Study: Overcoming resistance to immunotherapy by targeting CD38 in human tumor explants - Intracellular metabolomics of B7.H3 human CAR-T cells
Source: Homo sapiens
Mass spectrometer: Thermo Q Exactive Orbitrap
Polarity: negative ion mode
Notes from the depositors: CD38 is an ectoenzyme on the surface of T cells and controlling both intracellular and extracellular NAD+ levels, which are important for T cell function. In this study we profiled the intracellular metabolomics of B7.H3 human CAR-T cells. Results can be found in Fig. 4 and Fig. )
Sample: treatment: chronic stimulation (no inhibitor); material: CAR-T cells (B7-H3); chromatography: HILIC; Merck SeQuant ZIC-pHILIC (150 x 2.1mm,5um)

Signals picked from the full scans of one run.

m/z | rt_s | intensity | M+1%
120.020 | 133 | 3.2e5 | -
318.073 | 133 | 3.2e5 | 35
215.093 | 133 | 3.1e5 | -
185.046 | 133 | 3.1e5 | -
97.040 | 133 | 3.0e5 | -
159.031 | 133 | 2.9e5 | -
268.093 | 133 | 2.8e5 | -
199.074 | 133 | 2.8e5 | -
125.035 | 133 | 2.7e5 | -
112.040 | 133 | 2.6e5 | -
199.062 | 133 | 2.5e5 | -
262.083 | 133 | 2.5e5 | -
177.041 | 133 | 2.5e5 | -
158.036 | 133 | 2.5e5 | -
294.110 | 133 | 2.5e5 | -
276.099 | 133 | 2.5e5 | -
108.056 | 133 | 2.3e5 | -
162.031 | 133 | 2.3e5 | -
213.077 | 133 | 2.2e5 | -
135.020 | 133 | 2.2e5 | -
155.036 | 133 | 2.2e5 | -
253.084 | 133 | 2.2e5 | -
188.083 | 133 | 2.2e5 | -
241.144 | 133 | 2.1e5 | -
190.062 | 133 | 2.0e5 | -
197.082 | 133 | 2.0e5 | -
279.099 | 133 | 1.9e5 | -
218.093 | 133 | 1.9e5 | -
143.071 | 133 | 1.9e5 | -
92.025 | 133 | 1.8e5 | -
107.061 | 134 | 1.5e6 | -
123.056 | 134 | 1.3e6 | -
267.098 | 134 | 1.0e6 | -
561.148 | 134 | 2.7e5 | -
96.960 | 134 | 2.2e5 | -
452.095 | 134 | 2.2e5 | -
339.083 | 135 | 5.0e5 | -
207.012 | 135 | 4.2e5 | -
153.014 | 135 | 2.1e5 | -
391.081 | 137 | 1.2e6 | 19
153.028 | 137 | 3.0e5 | -
107.061 | 138 | 2.0e6 | -
136.053 | 138 | 5.7e5 | -
135.061 | 138 | 4.6e5 | -
129.055 | 139 | 1.9e6 | 9
232.924 | 139 | 1.6e6 | -
154.947 | 139 | 9.8e5 | -
259.033 | 139 | 8.4e5 | 16
199.024 | 139 | 6.4e5 | -
182.046 | 139 | 5.8e5 | -
229.023 | 139 | 4.8e5 | -
194.939 | 139 | 3.1e5 | -
122.024 | 139 | 2.6e5 | -
198.040 | 139 | 1.9e5 | -
275.067 | 139 | 1.9e5 | -
347.017 | 140 | 3.6e5 | -
507.100 | 141 | 6.1e5 | -
115.003 | 141 | 3.4e5 | -
336.976 | 141 | 3.0e5 | -
135.051 | 142 | 5.7e5 | -
145.014 | 142 | 5.2e5 | -
497.092 | 142 | 2.8e5 | 40
137.035 | 144 | 1.1e6 | -
135.061 | 144 | 5.9e5 | -
135.049 | 144 | 2.7e5 | -
491.105 | 145 | 1.8e6 | 23
112.985 | 145 | 1.6e6 | -
203.002 | 145 | 5.8e5 | -
152.035 | 145 | 4.5e5 | -
137.063 | 145 | 2.3e5 | -
183.041 | 145 | 2.0e5 | -
106.017 | 145 | 2.0e5 | -
167.046 | 146 | 8.6e5 | 21
213.963 | 146 | 7.9e5 | -
135.051 | 146 | 5.7e5 | -
419.002 | 146 | 3.2e5 | -
151.046 | 146 | 1.9e5 | -
136.053 | 147 | 5.6e5 | -
199.007 | 148 | 1.9e6 | 11
118.904 | 148 | 1.4e6 | -
172.991 | 149 | 5.8e5 | -
133.041 | 149 | 4.1e5 | -
149.001 | 150 | 1.7e6 | 4
116.907 | 150 | 1.6e6 | -
162.894 | 150 | 6.1e5 | -
143.035 | 150 | 2.5e5 | -
129.019 | 152 | 8.4e5 | -
232.924 | 152 | 7.5e5 | -
160.897 | 152 | 6.3e5 | -
163.062 | 152 | 6.0e5 | -
120.901 | 152 | 5.3e5 | -
171.067 | 152 | 3.3e5 | -
123.020 | 152 | 3.1e5 | -
164.891 | 152 | 2.2e5 | -
167.082 | 152 | 2.1e5 | -
108.020 | 152 | 2.0e5 | -
179.011 | 152 | 2.0e5 | -
106.041 | 153 | 1.6e6 | -
122.036 | 153 | 8.1e5 | -
132.056 | 153 | 7.8e5 | -
145.052 | 153 | 6.8e5 | -
121.052 | 153 | 6.0e5 | -
148.051 | 153 | 6.0e5 | -
134.036 | 153 | 6.0e5 | -
120.056 | 153 | 4.4e5 | -
118.041 | 153 | 4.3e5 | -
133.052 | 153 | 4.3e5 | -
157.052 | 153 | 4.0e5 | -
130.041 | 153 | 3.8e5 | -
139.051 | 153 | 3.4e5 | -
138.019 | 153 | 3.0e5 | -
162.067 | 153 | 3.0e5 | -
175.062 | 153 | 2.9e5 | -
159.067 | 153 | 2.6e5 | -
151.040 | 153 | 2.5e5 | -
164.046 | 153 | 2.3e5 | -
147.067 | 153 | 2.3e5 | -
177.078 | 153 | 2.3e5 | -
150.031 | 153 | 2.0e5 | -
161.047 | 153 | 2.0e5 | -
172.062 | 153 | 2.0e5 | -
135.020 | 153 | 1.9e5 | -
113.024 | 154 | 3.3e5 | -
74.991 | 154 | 2.1e5 | -
92.021 | 156 | 2.1e5 | -
411.016 | 157 | 2.5e5 | -
239.019 | 159 | 6.2e5 | 8
169.014 | 159 | 2.0e5 | -
301.056 | 159 | 2.0e5 | -
145.052 | 162 | 1.7e6 | -
129.019 | 162 | 1.6e6 | 5
132.056 | 162 | 1.6e6 | -
121.052 | 162 | 1.5e6 | -
232.924 | 162 | 1.5e6 | -
122.036 | 162 | 1.4e6 | -
136.051 | 162 | 1.4e6 | -
148.051 | 162 | 1.3e6 | -
163.062 | 162 | 1.2e6 | -
131.036 | 162 | 1.1e6 | -
134.036 | 162 | 1.1e6 | -
179.046 | 162 | 9.1e5 | -
125.035 | 162 | 8.5e5 | -
124.051 | 162 | 8.0e5 | -
175.062 | 162 | 7.7e5 | -
204.051 | 162 | 7.6e5 | -
82.041 | 162 | 7.4e5 | -
107.025 | 162 | 6.5e5 | -
91.030 | 162 | 6.4e5 | -
111.020 | 162 | 6.2e5 | -
171.067 | 162 | 6.1e5 | -
157.052 | 162 | 6.1e5 | -
120.056 | 162 | 6.0e5 | -
150.067 | 162 | 6.0e5 | -
92.025 | 162 | 5.6e5 | -
133.052 | 162 | 5.6e5 | -
147.067 | 162 | 5.2e5 | -
159.067 | 162 | 5.1e5 | -
110.036 | 162 | 5.0e5 | -
161.047 | 162 | 4.6e5 | -
118.041 | 162 | 4.5e5 | -
97.040 | 162 | 4.5e5 | -
162.067 | 162 | 4.5e5 | -
164.046 | 162 | 4.3e5 | -
177.078 | 162 | 4.1e5 | -
202.073 | 162 | 4.1e5 | -
113.035 | 162 | 4.0e5 | -
83.014 | 162 | 4.0e5 | -
186.078 | 162 | 4.0e5 | -
189.078 | 162 | 3.9e5 | -
130.041 | 162 | 3.9e5 | -
114.019 | 162 | 3.8e5 | -
187.062 | 162 | 3.5e5 | -
173.957 | 162 | 3.2e5 | -
160.051 | 162 | 3.2e5 | -
150.031 | 162 | 3.2e5 | -
96.009 | 162 | 3.1e5 | -
178.062 | 162 | 3.1e5 | -
173.046 | 162 | 2.9e5 | -
225.089 | 162 | 2.9e5 | -
176.046 | 162 | 2.9e5 | -
172.062 | 162 | 2.9e5 | -
214.073 | 162 | 2.8e5 | -
194.940 | 162 | 2.7e5 | -
153.030 | 162 | 2.7e5 | -
198.078 | 162 | 2.7e5 | -
197.009 | 162 | 2.6e5 | -
173.082 | 162 | 2.4e5 | -
191.057 | 162 | 2.4e5 | -
90.010 | 162 | 2.3e5 | -
139.015 | 162 | 2.2e5 | -
201.078 | 162 | 2.2e5 | -
112.004 | 162 | 2.1e5 | -
169.062 | 162 | 2.1e5 | -
192.066 | 163 | 1.3e6 | 10
371.059 | 163 | 9.6e5 | 22
259.072 | 163 | 3.4e5 | -
338.099 | 163 | 2.1e5 | -
139.007 | 166 | 1.2e6 | -
154.998 | 167 | 7.5e5 | 7
217.035 | 168 | 4.9e5 | 8
181.062 | 169 | 1.6e6 | 8
323.088 | 169 | 2.5e5 | -
193.061 | 170 | 1.3e6 | 11
211.072 | 171 | 1.9e6 | 11
84.009 | 171 | 9.9e5 | -
295.093 | 171 | 2.2e5 | -
105.019 | 173 | 6.6e5 | -
131.036 | 174 | 2.0e6 | -
122.036 | 174 | 1.9e6 | -
148.052 | 174 | 1.7e6 | -
121.052 | 174 | 1.7e6 | -
163.062 | 174 | 1.6e6 | -
118.041 | 174 | 1.5e6 | -
128.035 | 174 | 1.5e6 | 7
134.036 | 174 | 1.4e6 | -
154.947 | 174 | 1.4e6 | -
133.052 | 174 | 1.3e6 | -
163.051 | 174 | 1.3e6 | -
171.067 | 174 | 1.1e6 | -
136.051 | 174 | 1.1e6 | -
120.057 | 174 | 1.0e6 | -
157.052 | 174 | 1.0e6 | -
175.062 | 174 | 9.9e5 | -
130.041 | 174 | 8.5e5 | -
147.067 | 174 | 8.3e5 | -
119.025 | 174 | 8.1e5 | -
159.067 | 174 | 7.7e5 | -
124.051 | 174 | 7.4e5 | -
162.067 | 174 | 7.3e5 | -
161.047 | 174 | 6.6e5 | -
149.047 | 174 | 6.6e5 | -
150.067 | 174 | 6.5e5 | -
186.078 | 174 | 6.2e5 | -
160.051 | 174 | 6.1e5 | -
187.062 | 174 | 6.1e5 | -
188.986 | 174 | 5.7e5 | -
164.046 | 174 | 5.6e5 | -
123.020 | 174 | 5.4e5 | -
173.046 | 174 | 5.2e5 | -
105.046 | 174 | 5.0e5 | -
125.035 | 174 | 5.0e5 | -
172.062 | 174 | 4.9e5 | -
146.036 | 174 | 4.8e5 | -
150.031 | 174 | 4.8e5 | -
166.062 | 174 | 4.8e5 | -
133.041 | 174 | 4.8e5 | -
191.057 | 174 | 4.7e5 | -
214.073 | 174 | 4.7e5 | -
108.020 | 174 | 4.6e5 | -
120.020 | 174 | 4.5e5 | -
111.020 | 174 | 4.4e5 | -
176.046 | 174 | 4.4e5 | -
198.078 | 174 | 4.3e5 | -
178.062 | 174 | 4.2e5 | -
201.078 | 174 | 4.0e5 | -
155.046 | 174 | 3.7e5 | -
158.047 | 174 | 3.4e5 | -
174.067 | 174 | 3.3e5 | -
203.057 | 174 | 3.1e5 | -
162.031 | 174 | 3.1e5 | -
108.057 | 174 | 3.1e5 | -
135.020 | 174 | 3.1e5 | -
135.031 | 174 | 3.0e5 | -
158.036 | 174 | 2.8e5 | -
159.031 | 174 | 2.8e5 | -
147.031 | 174 | 2.8e5 | -
190.062 | 174 | 2.8e5 | -
226.072 | 174 | 2.7e5 | -
196.062 | 174 | 2.5e5 | -
225.089 | 174 | 2.4e5 | -
136.040 | 174 | 2.4e5 | -
255.099 | 174 | 2.4e5 | -
192.041 | 174 | 2.0e5 | -
206.057 | 174 | 2.0e5 | -
174.954 | 174 | 1.9e5 | -
101.061 | 175 | 1.4e6 | 7
225.040 | 176 | 3.1e5 | -
223.036 | 176 | 2.0e5 | -
116.035 | 177 | 8.4e5 | -
87.009 | 177 | 8.1e5 | -
238.035 | 177 | 2.8e5 | -
247.045 | 177 | 2.7e5 | -
241.035 | 177 | 2.2e5 | -
126.002 | 178 | 2.2e5 | -
72.009 | 178 | 1.8e5 | -
163.062 | 180 | 1.8e6 | -
123.056 | 180 | 1.7e6 | 6
131.036 | 180 | 1.7e6 | -
148.051 | 180 | 1.6e6 | -
171.067 | 180 | 1.5e6 | -
122.036 | 180 | 1.4e6 | -
134.036 | 180 | 1.3e6 | -
118.041 | 180 | 1.2e6 | -
136.051 | 180 | 1.2e6 | -
157.052 | 180 | 1.2e6 | -
133.052 | 180 | 1.2e6 | -
175.062 | 180 | 1.1e6 | -
120.056 | 180 | 1.0e6 | -
130.041 | 180 | 9.5e5 | -
159.067 | 180 | 9.4e5 | -
232.924 | 180 | 9.0e5 | -
150.067 | 180 | 7.8e5 | -
186.078 | 180 | 7.8e5 | -
147.067 | 180 | 7.7e5 | -
177.078 | 180 | 7.1e5 | -
189.078 | 180 | 7.0e5 | -
202.073 | 180 | 6.4e5 | -
162.067 | 180 | 6.3e5 | -
108.020 | 180 | 5.9e5 | -
149.047 | 180 | 5.7e5 | -
187.062 | 180 | 5.6e5 | -
98.025 | 180 | 5.5e5 | -
172.062 | 180 | 5.4e5 | -
198.078 | 180 | 5.4e5 | -
160.051 | 180 | 5.2e5 | -
173.083 | 180 | 5.0e5 | -
166.062 | 180 | 4.9e5 | -
214.073 | 180 | 4.7e5 | -
173.047 | 180 | 4.5e5 | -
125.035 | 180 | 4.4e5 | -
105.046 | 180 | 4.4e5 | -
184.062 | 180 | 4.2e5 | -
201.078 | 180 | 4.1e5 | -
225.089 | 180 | 3.9e5 | -
178.062 | 180 | 3.8e5 | -
95.025 | 180 | 3.7e5 | -
146.036 | 180 | 3.6e5 | -
150.031 | 180 | 3.5e5 | -
158.047 | 180 | 3.5e5 | -
164.046 | 180 | 3.4e5 | -
185.082 | 180 | 2.9e5 | -
113.035 | 180 | 2.9e5 | -
255.099 | 180 | 2.9e5 | -
174.067 | 180 | 2.9e5 | -
164.083 | 180 | 2.7e5 | -
199.072 | 180 | 2.4e5 | -
199.062 | 180 | 2.2e5 | -
196.062 | 180 | 2.2e5 | -
227.067 | 180 | 2.1e5 | -
180.078 | 180 | 2.1e5 | -
203.057 | 180 | 2.1e5 | -
176.083 | 180 | 1.9e5 | -
267.099 | 180 | 1.9e5 | -
188.093 | 180 | 1.9e5 | -
192.078 | 180 | 1.9e5 | -
153.067 | 181 | 8.5e5 | 9
223.072 | 181 | 3.6e5 | -
297.025 | 181 | 2.8e5 | -
178.051 | 182 | 1.9e6 | 9
191.046 | 182 | 4.9e5 | -
172.025 | 182 | 3.6e5 | -
211.024 | 182 | 2.0e5 | -
364.078 | 182 | 1.9e5 | -
209.056 | 183 | 2.0e6 | 10
293.077 | 183 | 2.5e5 | -
279.062 | 185 | 3.4e5 | -
186.040 | 185 | 2.8e5 | -
195.041 | 187 | 1.5e6 | 9
132.056 | 187 | 7.3e5 | -
232.924 | 187 | 7.1e5 | -
142.051 | 187 | 2.2e5 | -
236.067 | 187 | 2.2e5 | -
176.020 | 189 | 2.3e5 | -
139.051 | 190 | 7.0e5 | -
161.045 | 191 | 5.4e5 | -
110.024 | 191 | 2.9e5 | -
181.025 | 191 | 2.6e5 | -
198.040 | 192 | 1.5e6 | 10
205.035 | 192 | 4.8e5 | -
166.051 | 192 | 2.7e5 | -
375.031 | 192 | 2.3e5 | -
253.046 | 194 | 6.8e5 | 12
165.030 | 194 | 6.6e5 | 10
298.913 | 194 | 3.4e5 | 21
176.056 | 194 | 2.6e5 | -
285.025 | 194 | 2.5e5 | -
214.035 | 195 | 7.2e5 | 11
83.014 | 196 | 1.8e6 | 4
199.024 | 197 | 5.2e5 | -
256.046 | 197 | 3.6e5 | -
212.056 | 199 | 5.9e5 | 10
170.046 | 199 | 2.3e5 | -
257.030 | 201 | 8.6e5 | 15
226.035 | 201 | 4.1e5 | -
168.066 | 201 | 3.6e5 | -
185.056 | 201 | 3.4e5 | -
197.056 | 201 | 2.5e5 | -
132.056 | 202 | 6.9e5 | -
223.024 | 202 | 6.8e5 | -
145.052 | 202 | 4.7e5 | -
121.052 | 202 | 3.8e5 | -
163.062 | 202 | 3.5e5 | -
207.041 | 202 | 2.7e5 | -
170.009 | 202 | 2.2e5 | -
180.030 | 202 | 2.0e5 | -
182.046 | 203 | 5.2e5 | 11
260.041 | 203 | 2.2e5 | -
166.998 | 204 | 1.3e6 | 9
237.051 | 204 | 6.6e5 | 12
217.029 | 204 | 1.9e5 | -
